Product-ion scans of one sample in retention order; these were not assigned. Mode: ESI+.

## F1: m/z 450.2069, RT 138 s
> 432.199|11
> 415.166|31
> 414.189|6
> 300.156|23
> 292.094|5
> 282.141|7
> 272.139|5
> 256.083|38
> 255.134|49
> 254.151|5
> 250.114|5
> 237.127|10
> 236.138|5
> 210.133|14
> 209.129|100
> 208.149|6
> 202.061|5
> 199.110|5
> 198.115|16
> 197.128|5
> 196.070|12
> 190.075|14
> 182.133|6
> 182.085|6
> 181.135|15
> 145.106|10
> 144.105|70
> 142.052|11
> 134.056|7
> 133.053|52
> 132.103|9
> 130.053|6
> 116.077|5
> 98.102|14
> 96.050|19
> 95.068|8

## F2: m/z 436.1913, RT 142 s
> 401.152|5
> 377.147|6
> 359.146|15
> 332.157|11
> 331.148|16
> 324.145|6
> 277.103|6
> 270.061|5
> 260.078|40
> 259.095|6
> 246.062|7
> 245.117|5
> 242.066|15
> 235.110|6
> 227.100|9
> 214.073|14
> 213.124|13
> 212.140|7
> 212.095|9
> 201.110|7
> 200.058|55
> 199.109|100
> 195.110|8
> 191.076|9
> 190.074|17
> 188.091|6
> 166.089|20
> 161.046|19
> 153.107|9
> 147.111|5
> 134.055|7
> 133.053|88
> 120.081|7
> 116.073|5
> 115.044|10
> 110.029|12

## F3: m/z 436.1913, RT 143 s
> 401.144|6
> 368.217|6
> 359.148|19
> 331.151|27
> 303.094|6
> 288.064|6
> 271.132|7
> 261.077|20
> 260.082|35
> 260.041|7
> 246.103|8
> 245.114|6
> 242.064|12
> 241.120|15
> 228.048|7
> 218.065|6
> 213.121|7
> 212.094|13
> 201.064|9
> 200.057|95
> 199.108|100
> 195.112|10
> 192.067|7
> 190.070|18
> 173.131|7
> 166.090|20
> 161.045|13
> 158.115|8
> 153.106|16
> 136.077|8
> 134.054|10
> 133.050|81
> 129.023|9
> 115.048|6
> 110.077|6
> 103.042|7

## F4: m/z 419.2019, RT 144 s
> 401.148|4
> 278.154|4
> 277.150|10
> 276.145|100
> 272.067|3
> 259.141|5
> 258.133|31
> 258.087|15
> 243.071|3
> 238.119|4
> 221.081|3
> 218.081|10
> 214.074|4
> 201.125|4
> 190.079|4
> 186.090|3
> 173.124|3
> 163.054|3
> 161.096|3
> 161.044|3
> 159.085|3
> 158.117|3
> 157.096|3
> 157.067|3
> 145.109|3
> 144.106|22
> 141.069|4
> 140.071|3
> 136.079|4
> 133.053|97
> 131.091|3
> 128.072|5
> 116.072|4
> 110.077|7
> 106.079|3
> 98.103|4

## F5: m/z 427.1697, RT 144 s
> 346.140|10
> 311.131|11
> 310.127|82
> 292.118|24
> 274.110|9
> 249.118|10
> 237.066|8
> 234.097|15
> 216.089|31
> 215.144|16
> 215.108|12
> 214.129|12
> 213.124|33
> 203.122|8
> 187.109|36
> 186.128|9
> 184.070|9
> 183.077|10
> 178.089|74
> 161.049|18
> 158.118|25
> 156.105|13
> 156.011|8
> 146.059|12
> 141.070|10
> 133.092|8
> 133.055|100
> 132.083|60
> 130.068|9
> 127.089|11
> 122.067|9
> 120.084|51
> 116.075|22
> 115.044|10
> 103.063|15
> 102.061|17

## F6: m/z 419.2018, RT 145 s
> 355.144|2
> 331.225|2
> 284.058|2
> 277.146|11
> 276.145|100
> 259.137|7
> 259.087|3
> 258.134|36
> 255.107|2
> 241.159|2
> 240.084|2
> 230.141|8
> 226.068|2
> 223.122|2
> 218.081|4
> 213.091|3
> 209.138|3
> 201.129|3
> 201.071|3
> 198.078|2
> 185.090|3
> 185.074|3
> 174.079|2
> 173.131|5
> 159.092|3
> 151.088|2
> 144.105|28
> 140.075|8
> 139.091|2
> 134.056|5
> 133.054|70
> 128.072|12
> 127.085|2
> 118.089|3
> 116.074|7
> 98.104|4

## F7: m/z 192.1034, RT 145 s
> 192.104|100
> 181.072|10
> 163.074|4
> 162.040|4
> 156.036|5
> 150.095|30
> 149.087|9
> 147.122|7
> 140.992|4
> 135.047|13
> 134.060|15
> 134.009|4
> 126.033|4
> 116.971|8
> 110.078|7
> 108.083|11
> 107.079|4
> 107.054|13
> 106.045|5
> 105.074|10

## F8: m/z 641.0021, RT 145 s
> 639.222|6
> 638.276|6
> 637.965|6
> 603.024|12
> 602.026|100
> 582.030|9
> 576.225|6
> 562.006|9
> 539.999|9
> 520.671|5
> 507.263|7
> 507.189|5
> 463.145|5
> 443.191|6
> 431.059|5
> 401.160|11
> 400.101|5
> 395.194|6
> 351.125|5
> 328.124|6
> 318.121|6
> 309.178|7
> 301.082|9
> 299.121|6
> 292.118|5
> 286.106|5
> 277.125|5
> 274.103|5
> 256.001|6
> 246.143|5
> 233.051|7
> 213.125|21
> 201.130|5
> 196.098|7
> 183.071|5
> 137.081|8

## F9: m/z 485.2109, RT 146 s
> 485.215|14
> 483.187|8
> 310.124|13
> 303.160|8
> 296.086|8
> 277.147|13
> 276.146|100
> 258.129|15
> 257.117|15
> 256.082|11
> 255.151|14
> 253.161|7
> 252.076|8
> 243.114|7
> 241.079|10
> 240.101|11
> 239.118|8
> 229.156|7
> 228.183|11
> 213.157|11
> 213.126|11
> 201.119|13
> 188.052|7
> 178.088|22
> 175.115|8
> 171.112|8
> 169.135|8
> 159.079|8
> 144.106|16
> 133.088|8
> 133.054|95
> 132.084|28
> 120.087|27
> 116.077|8
> 100.082|9
> 98.067|9

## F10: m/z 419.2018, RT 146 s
> 419.202|6
> 345.144|3
> 320.125|3
> 278.168|3
> 277.152|18
> 276.145|100
> 276.091|5
> 259.139|3
> 258.135|34
> 240.121|4
> 231.173|3
> 230.142|8
> 223.104|3
> 221.139|3
> 219.137|6
> 217.047|3
> 212.096|3
> 209.980|3
> 208.058|7
> 188.022|3
> 185.098|10
> 161.043|4
> 157.062|3
> 150.094|3
> 146.080|3
> 145.105|3
> 144.104|33
> 142.092|4
> 141.068|5
> 140.071|8
> 134.056|3
> 133.054|59
> 128.074|11
> 116.074|11
> 99.100|3
> 98.102|11

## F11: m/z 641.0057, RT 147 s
> 638.298|9
> 603.026|26
> 602.993|13
> 602.026|100
> 540.001|10
> 459.176|10
> 440.044|11
> 439.137|8
> 429.236|14
> 422.178|8
> 397.243|9
> 388.070|10
> 374.171|13
> 371.169|9
> 362.018|9
> 355.149|15
> 331.172|8
> 325.255|10
> 313.140|9
> 312.134|10
> 301.069|10
> 297.097|8
> 292.101|8
> 289.093|8
> 285.128|9
> 267.938|10
> 239.116|12
> 232.101|12
> 230.074|9
> 229.145|13
> 213.134|12
> 183.156|8
> 172.020|11
> 171.116|9
> 159.079|9
> 155.086|9

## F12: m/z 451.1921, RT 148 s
> 415.169|36
> 300.157|10
> 292.097|18
> 274.126|9
> 274.092|10
> 273.157|12
> 262.130|8
> 256.133|8
> 256.081|16
> 255.134|39
> 253.125|10
> 246.098|22
> 228.089|9
> 227.019|8
> 213.125|23
> 209.132|100
> 199.141|9
> 190.070|10
> 185.093|10
> 181.135|17
> 172.075|15
> 161.047|10
> 158.113|8
> 155.078|9
> 144.105|96
> 142.054|9
> 138.058|11
> 134.058|12
> 133.053|43
> 124.045|14
> 120.088|10
> 116.073|18
> 115.039|10
> 110.077|9
> 98.068|13
> 96.053|13

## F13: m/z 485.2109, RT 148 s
> 353.102|6
> 335.151|7
> 334.143|7
> 303.073|7
> 302.201|6
> 301.070|8
> 291.113|6
> 278.144|6
> 277.146|11
> 276.143|60
> 267.100|6
> 258.130|11
> 244.137|5
> 243.118|6
> 240.135|6
> 240.100|5
> 235.103|5
> 228.189|8
> 226.110|5
> 215.133|7
> 212.103|7
> 211.123|8
> 209.129|8
> 202.083|7
> 190.078|8
> 186.087|5
> 178.090|25
> 171.119|7
> 166.091|13
> 133.052|100
> 132.108|7
> 132.086|8
> 131.086|6
> 130.067|6
> 110.076|7
> 103.044|8

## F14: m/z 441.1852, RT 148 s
> 350.142|5
> 344.143|8
> 340.186|5
> 331.220|6
> 299.137|7
> 298.127|12
> 285.079|5
> 265.123|6
> 264.131|6
> 249.109|8
> 248.113|100
> 232.081|6
> 230.099|12
> 230.064|6
> 219.117|9
> 219.076|6
> 213.126|14
> 213.082|5
> 208.101|6
> 202.104|7
> 201.125|25
> 189.086|8
> 186.127|5
> 185.167|6
> 183.113|6
> 178.090|25
> 167.073|5
> 161.092|5
> 136.080|7
> 133.053|19
> 132.082|5
> 131.090|12
> 130.092|38
> 116.075|11
> 115.060|5
> 102.064|7

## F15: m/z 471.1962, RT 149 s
> 405.193|12
> 326.121|40
> 313.122|10
> 312.107|42
> 308.114|18
> 293.150|12
> 260.073|15
> 247.100|9
> 246.100|33
> 233.094|23
> 228.094|15
> 228.050|12
> 227.142|11
> 217.085|13
> 213.126|12
> 200.109|13
> 200.056|35
> 199.112|27
> 198.090|12
> 194.083|86
> 187.088|15
> 186.083|8
> 176.072|9
> 171.115|9
> 162.096|10
> 161.048|15
> 149.083|11
> 148.079|65
> 143.118|9
> 136.079|36
> 135.072|11
> 134.041|8
> 133.053|100
> 129.103|13
> 116.073|13
> 115.044|9

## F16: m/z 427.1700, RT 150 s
> 292.119|8
> 291.127|7
> 282.111|8
> 281.165|6
> 264.129|10
> 249.122|17
> 235.106|6
> 234.097|59
> 229.113|6
> 223.114|6
> 217.092|8
> 216.087|40
> 215.141|7
> 215.103|19
> 214.122|15
> 213.125|34
> 201.087|6
> 188.094|22
> 187.109|92
> 186.125|24
> 185.171|10
> 182.093|11
> 178.087|29
> 173.093|7
> 162.093|27
> 154.053|6
> 144.089|6
> 143.121|6
> 142.090|9
> 134.061|7
> 133.053|100
> 133.028|7
> 132.082|19
> 120.083|8
> 116.076|15
> 102.060|7

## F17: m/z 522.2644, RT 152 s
> 375.216|10
> 331.206|6
> 324.131|6
> 302.066|6
> 301.074|8
> 277.147|6
> 276.144|100
> 264.090|6
> 263.135|10
> 262.131|81
> 258.136|12
> 249.157|8
> 244.161|7
> 244.139|7
> 242.149|11
> 241.138|10
> 239.139|6
> 227.109|7
> 222.080|7
> 221.093|10
> 215.137|7
> 214.153|9
> 214.132|6
> 213.123|19
> 201.124|7
> 197.130|6
> 187.101|7
> 185.054|7
> 171.073|6
> 158.122|6
> 144.108|13
> 133.053|68
> 130.090|6
> 129.106|7
> 116.076|11
> 110.075|7

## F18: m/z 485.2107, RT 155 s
> 466.173|7
> 307.173|6
> 293.173|8
> 291.100|5
> 289.119|8
> 277.145|11
> 276.143|100
> 271.110|8
> 259.139|13
> 259.094|7
> 258.128|26
> 256.083|11
> 243.112|9
> 230.141|8
> 228.135|5
> 225.177|9
> 213.121|18
> 208.102|8
> 208.071|6
> 196.061|7
> 185.169|7
> 185.089|8
> 179.092|8
> 178.087|51
> 171.117|6
> 161.048|7
> 157.101|7
> 148.075|7
> 144.104|21
> 142.054|6
> 133.052|75
> 132.070|6
> 129.066|6
> 120.086|6
> 116.074|9
> 114.057|7

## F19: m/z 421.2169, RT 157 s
> 419.232|2
> 293.118|3
> 278.150|2
> 277.149|14
> 276.145|100
> 258.134|23
> 244.123|3
> 243.170|9
> 240.125|2
> 237.124|2
> 216.124|4
> 197.171|3
> 190.074|2
> 187.105|3
> 177.100|2
> 149.074|2
> 144.104|12
> 141.104|5
> 134.057|5
> 133.053|99
> 130.091|3
> 128.079|2
> 120.084|3
> 115.044|3
> 98.101|6

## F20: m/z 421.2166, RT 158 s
> 421.220|3
> 293.119|3
> 277.148|8
> 276.144|87
> 262.128|13
> 259.135|3
> 258.134|22
> 243.169|3
> 240.125|2
> 230.141|3
> 216.125|3
> 187.108|4
> 161.047|4
> 149.077|3
> 144.105|21
> 141.107|3
> 134.057|5
> 133.053|100
> 126.055|2
> 120.082|2
> 115.043|3
> 98.101|8

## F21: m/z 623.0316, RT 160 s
> 623.032|92
> 559.019|4
> 558.017|34
> 541.009|12
> 540.006|100
> 478.989|4
> 477.989|42
> 475.994|23
> 457.982|7
> 455.988|20
> 415.973|13
> 413.977|16
> 411.981|3
> 395.969|4
> 393.970|23
> 373.964|3
> 353.955|5
> 351.960|8
> 333.949|4
> 331.954|12
> 329.960|4
> 311.950|3
> 291.940|4
> 290.928|4
> 289.944|7
> 287.947|4
> 125.995|4

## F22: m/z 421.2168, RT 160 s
> 421.221|3
> 277.148|13
> 276.143|98
> 263.134|2
> 262.128|25
> 259.140|3
> 258.134|23
> 244.120|3
> 243.171|6
> 240.122|3
> 230.140|2
> 216.123|2
> 187.108|4
> 161.048|3
> 149.076|3
> 145.109|3
> 144.105|23
> 141.106|3
> 134.058|7
> 133.053|100
> 115.041|3
> 98.102|8

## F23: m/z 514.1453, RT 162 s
> 514.145|15
> 496.124|7
> 478.116|8
> 395.057|6
> 364.091|33
> 354.097|6
> 353.098|20
> 352.092|100
> 347.087|9
> 346.080|46
> 336.104|6
> 335.087|16
> 334.080|61
> 326.104|7
> 325.098|19
> 324.098|91
> 318.078|9
> 317.081|7
> 308.067|7
> 307.081|6
> 306.089|14
> 276.141|7
> 263.082|7
> 262.134|12
> 256.168|9
> 243.169|6
> 231.073|7
> 229.125|7
> 213.124|38
> 201.127|9
> 185.172|7
> 178.092|6
> 158.111|8
> 144.106|8
> 138.057|10
> 136.079|13

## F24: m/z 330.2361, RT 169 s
> 295.033|5
> 265.127|5
> 262.129|5
> 254.084|4
> 239.085|4
> 231.057|7
> 227.141|5
> 225.102|5
> 218.080|5
> 217.158|12
> 215.118|4
> 209.140|5
> 209.098|4
> 188.068|5
> 185.169|21
> 185.092|5
> 185.064|4
> 174.136|11
> 173.131|100
> 166.047|4
> 157.115|4
> 149.051|6
> 146.087|5
> 138.070|6
> 133.103|9
> 133.058|6
> 130.085|7
> 128.112|15
> 128.055|5
> 120.085|7
> 119.086|4
> 116.113|17
> 114.086|5
> 110.100|4
> 110.079|12
> 98.102|4

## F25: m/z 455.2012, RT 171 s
> 453.193|2
> 310.128|10
> 292.118|6
> 277.152|2
> 264.132|3
> 263.131|9
> 262.129|100
> 245.125|2
> 244.119|19
> 228.135|6
> 226.108|3
> 216.123|7
> 215.139|3
> 213.128|2
> 212.110|2
> 200.139|3
> 200.078|4
> 197.104|2
> 181.061|3
> 178.089|8
> 166.089|3
> 159.087|3
> 157.130|2
> 145.111|3
> 144.106|23
> 136.080|3
> 134.057|5
> 133.053|84
> 132.084|7
> 130.091|6
> 130.056|2
> 121.091|3
> 120.088|4
> 116.075|2
> 99.061|3
> 98.102|3

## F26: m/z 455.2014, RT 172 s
> 311.129|2
> 310.127|3
> 277.157|3
> 263.131|17
> 262.128|100
> 245.124|3
> 244.118|20
> 242.150|3
> 239.089|4
> 228.132|4
> 226.106|3
> 216.122|5
> 215.138|2
> 197.128|3
> 178.087|13
> 161.047|4
> 144.105|19
> 136.078|3
> 134.056|4
> 133.053|83
> 132.085|5
> 130.089|5
> 120.085|2
> 115.044|4
> 98.102|3

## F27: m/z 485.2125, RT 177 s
> 483.272|4
> 328.133|5
> 327.128|21
> 326.122|85
> 308.115|20
> 307.165|16
> 280.117|7
> 261.159|10
> 256.080|4
> 243.114|4
> 240.134|4
> 220.087|5
> 201.122|4
> 200.140|5
> 198.091|4
> 198.074|4
> 195.086|5
> 194.081|37
> 186.119|4
> 185.099|5
> 176.112|4
> 161.047|14
> 159.117|5
> 158.114|4
> 153.062|5
> 149.082|9
> 148.078|54
> 143.123|9
> 137.082|4
> 136.078|27
> 134.058|10
> 133.053|100
> 122.067|5
> 121.065|5
> 99.061|8
> 98.104|4

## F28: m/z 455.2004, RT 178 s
> 373.175|5
> 354.114|6
> 342.076|15
> 335.018|5
> 324.130|6
> 281.156|5
> 267.114|6
> 263.135|10
> 262.129|100
> 262.083|6
> 253.091|5
> 244.118|33
> 243.133|9
> 235.105|7
> 229.115|8
> 228.135|6
> 226.112|7
> 216.124|7
> 215.142|16
> 214.154|6
> 214.124|4
> 201.123|10
> 184.074|7
> 183.089|5
> 178.089|23
> 172.072|5
> 171.116|8
> 145.111|5
> 144.106|70
> 142.060|4
> 139.042|4
> 130.072|5
> 119.037|8
> 116.075|9
> 115.046|7
> 98.099|8

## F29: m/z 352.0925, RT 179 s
> 352.091|10
> 335.079|8
> 334.082|29
> 326.101|5
> 325.100|19
> 324.098|100
> 317.053|5
> 308.096|5
> 307.080|12
> 306.084|21
> 297.084|6
> 296.102|14
> 291.072|5
> 284.070|4
> 283.069|6
> 280.080|5
> 279.076|16
> 278.089|10
> 269.095|8
> 268.101|3
> 261.067|4
> 255.076|11
> 253.096|5
> 251.082|14
> 237.068|10
> 235.096|4
> 229.060|4
> 217.060|4
> 216.051|4
> 205.058|14
> 202.055|5
> 189.064|4
> 188.063|4
> 187.049|4
> 176.064|4
> 150.053|4

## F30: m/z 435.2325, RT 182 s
> 435.235|3
> 277.149|11
> 276.144|95
> 259.138|3
> 258.134|19
> 257.184|4
> 230.139|2
> 201.124|3
> 161.048|3
> 144.105|15
> 134.056|5
> 133.053|100
> 120.085|3
> 115.043|3
> 103.044|2
> 98.102|5

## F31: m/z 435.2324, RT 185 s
> 435.233|3
> 277.145|12
> 276.143|100
> 259.137|4
> 258.135|21
> 257.186|4
> 240.121|3
> 230.138|3
> 161.046|3
> 144.105|14
> 134.056|7
> 133.053|85
> 115.042|2
> 98.103|6

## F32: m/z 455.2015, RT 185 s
> 439.097|3
> 411.098|3
> 344.130|12
> 341.216|4
> 325.171|3
> 310.128|12
> 298.123|9
> 297.117|11
> 296.112|100
> 292.119|4
> 291.169|7
> 279.107|3
> 278.102|18
> 262.128|3
> 250.107|7
> 229.153|6
> 228.136|21
> 216.124|3
> 201.141|7
> 200.141|88
> 183.113|11
> 179.091|11
> 178.088|90
> 178.059|3
> 155.121|10
> 144.106|6
> 141.105|6
> 136.079|4
> 133.088|8
> 133.054|10
> 132.083|54
> 130.069|4
> 120.085|15
> 119.037|4
> 116.076|6
> 98.103|2

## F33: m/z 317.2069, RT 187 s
> 301.156|2
> 188.073|2
> 171.063|3
> 170.062|14
> 160.094|4
> 159.124|11
> 159.094|53
> 158.121|100
> 144.083|15
> 142.070|4
> 133.086|2
> 132.085|19
> 130.070|8
> 117.062|2
> 98.102|16

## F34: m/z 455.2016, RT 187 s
> 455.200|4
> 344.133|24
> 325.180|4
> 311.130|4
> 310.128|18
> 299.126|4
> 298.124|31
> 297.112|10
> 296.111|56
> 292.114|9
> 291.168|4
> 278.103|10
> 277.152|4
> 262.125|5
> 230.062|13
> 229.153|4
> 229.121|7
> 228.133|11
> 215.139|5
> 213.120|4
> 212.089|6
> 201.127|12
> 200.139|26
> 183.113|7
> 179.093|14
> 178.089|100
> 161.044|6
> 155.120|4
> 141.105|5
> 133.088|6
> 133.053|9
> 132.084|63
> 130.069|5
> 120.082|10
> 119.039|5
> 105.076|7

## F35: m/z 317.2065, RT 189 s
> 301.156|3
> 170.062|11
> 160.096|4
> 159.123|10
> 159.094|47
> 158.120|100
> 144.083|17
> 142.069|3
> 132.085|19
> 130.069|8
> 98.101|12

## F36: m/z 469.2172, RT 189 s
> 469.214|2
> 355.243|2
> 291.168|2
> 277.145|12
> 276.144|100
> 259.138|4
> 258.134|17
> 243.134|3
> 242.153|6
> 240.123|3
> 230.143|2
> 229.160|3
> 225.122|3
> 224.145|3
> 215.140|4
> 214.158|6
> 197.131|6
> 196.147|3
> 188.072|2
> 178.091|2
> 168.091|2
> 161.047|2
> 144.105|13
> 134.053|6
> 133.053|98
> 132.085|4
> 120.084|2
> 116.075|6
> 115.046|3
> 103.046|2
> 98.101|7

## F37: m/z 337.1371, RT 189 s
> 300.044|4
> 296.174|3
> 296.105|3
> 291.174|4
> 290.184|3
> 267.084|3
> 213.061|2
> 206.049|7
> 199.116|2
> 193.103|2
> 192.101|6
> 189.125|3
> 179.057|8
> 178.052|100
> 177.995|3
> 177.104|11
> 177.064|3
> 175.129|2
> 160.061|5
> 157.108|2
> 154.100|2
> 153.102|2
> 151.074|2
> 150.035|2
> 145.051|3
> 144.122|4
> 142.142|2
> 137.080|3
> 136.082|3
> 133.054|6
> 132.106|6
> 132.087|4
> 121.070|2
> 120.085|62
> 109.108|2
> 103.060|5

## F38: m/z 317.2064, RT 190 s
> 301.159|3
> 171.065|2
> 170.063|16
> 160.096|10
> 159.122|8
> 159.094|81
> 158.120|100
> 145.086|2
> 144.083|22
> 142.070|8
> 133.089|3
> 132.084|30
> 130.069|15
> 117.062|2
> 116.074|4
> 102.059|4
> 98.102|7

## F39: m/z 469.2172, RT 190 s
> 277.147|11
> 276.145|100
> 259.141|3
> 258.133|21
> 242.153|4
> 240.126|2
> 230.137|2
> 224.138|2
> 214.157|5
> 197.130|4
> 196.146|4
> 178.089|2
> 161.047|3
> 144.105|13
> 134.055|3
> 133.053|98
> 132.084|4
> 115.044|4
> 98.102|8

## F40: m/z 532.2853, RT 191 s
> 389.225|6
> 284.056|4
> 278.155|3
> 277.152|12
> 276.144|100
> 258.133|12
> 221.086|2
> 201.126|4
> 183.122|2
> 181.137|2
> 178.056|2
> 144.104|6
> 144.069|2
> 133.054|22
> 116.075|3

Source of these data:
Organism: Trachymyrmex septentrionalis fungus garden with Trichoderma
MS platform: impact
Study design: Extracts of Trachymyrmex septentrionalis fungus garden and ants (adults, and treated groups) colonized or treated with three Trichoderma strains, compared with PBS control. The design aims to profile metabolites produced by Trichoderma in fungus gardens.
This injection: extract: dichloromethane-methanol 2:1; material: fungus garden
Data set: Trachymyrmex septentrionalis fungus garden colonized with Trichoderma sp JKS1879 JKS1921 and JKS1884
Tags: Fungus garden, Trichoderma
